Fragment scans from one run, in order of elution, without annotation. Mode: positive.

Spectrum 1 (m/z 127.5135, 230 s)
(97.0290,10)
(103.9969,8)
(107.9975,9)
(109.0185,12)
(114.9883,7)
(115.0255,12)
(116.0042,54)
(117.0053,40)
(123.9936,29)
(125.0100,100)

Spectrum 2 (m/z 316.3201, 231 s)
(106.0867,9)
(117.0200,7)
(148.8558,10)
(149.0588,11)
(162.9819,8)
(180.9818,14)
(184.0748,7)
(198.9939,13)
(219.0157,5)
(223.1274,8)
(228.8408,6)
(230.9483,6)
(257.0150,6)
(316.3199,100)

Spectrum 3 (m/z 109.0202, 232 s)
(86.0030,55)
(87.0044,100)
(88.0056,31)
(95.0093,83)
(95.0882,31)
(96.0102,71)
(96.1279,13)
(98.0134,23)
(99.0124,39)
(100.0161,26)
(104.0130,40)

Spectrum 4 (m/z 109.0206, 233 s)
(79.9942,17)
(81.0286,34)
(86.0277,26)
(86.9974,49)
(95.0097,100)
(96.0105,77)

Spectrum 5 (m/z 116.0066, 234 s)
(106.9989,100)

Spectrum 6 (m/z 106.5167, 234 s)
(99.4874,46)
(101.0223,20)
(103.5246,100)
(106.5177,41)

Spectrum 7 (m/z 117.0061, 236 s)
(100.0735,27)
(106.0031,48)
(106.9772,42)
(117.0051,100)

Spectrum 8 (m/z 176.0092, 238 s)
(79.0243,13)
(86.0063,8)
(87.0470,5)
(116.0045,13)
(116.0669,6)
(125.0102,19)
(126.0130,6)
(136.9999,6)
(137.1283,6)
(145.9717,6)
(146.0063,100)
(147.0041,11)
(155.0159,9)
(157.1270,9)

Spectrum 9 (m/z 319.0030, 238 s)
(144.8583,14)
(162.9744,39)
(180.9828,100)
(198.9943,33)
(200.9864,14)
(215.9883,11)
(235.1348,11)
(240.9499,13)
(240.9866,81)
(257.0139,18)
(259.0020,43)
(260.9973,14)
(317.2940,15)
(317.3264,41)

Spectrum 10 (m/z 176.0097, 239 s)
(91.0571,10)
(107.0042,13)
(116.0065,38)
(116.9861,8)
(117.0058,17)
(118.0018,11)
(125.0124,20)
(126.0071,8)
(136.9927,4)
(146.0065,100)
(147.0017,11)
(152.9406,5)
(157.1244,5)
(160.9989,14)

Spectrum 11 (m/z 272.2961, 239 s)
(79.0220,5)
(95.0834,5)
(98.0620,5)
(126.0515,5)
(136.9314,6)
(154.9396,12)
(154.9858,5)
(172.9491,6)
(190.9609,9)
(195.0973,6)
(210.9705,4)
(215.0575,4)
(228.9138,5)
(272.2938,100)

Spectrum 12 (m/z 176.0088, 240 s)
(76.9327,4)
(96.9590,3)
(107.0018,11)
(116.0053,20)
(125.0108,10)
(134.9953,4)
(145.8820,7)
(145.9436,4)
(146.0073,100)
(146.0730,3)
(147.0043,6)
(149.0011,7)
(157.9606,4)
(169.9921,4)

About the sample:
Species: Mus musculus
Instrument: Bruker impact HD (Q-TOF)
Time: embryonic day 15.5
Dataset: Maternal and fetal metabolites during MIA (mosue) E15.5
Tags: pregnancy, microbiome, fetomaternal, E15.5
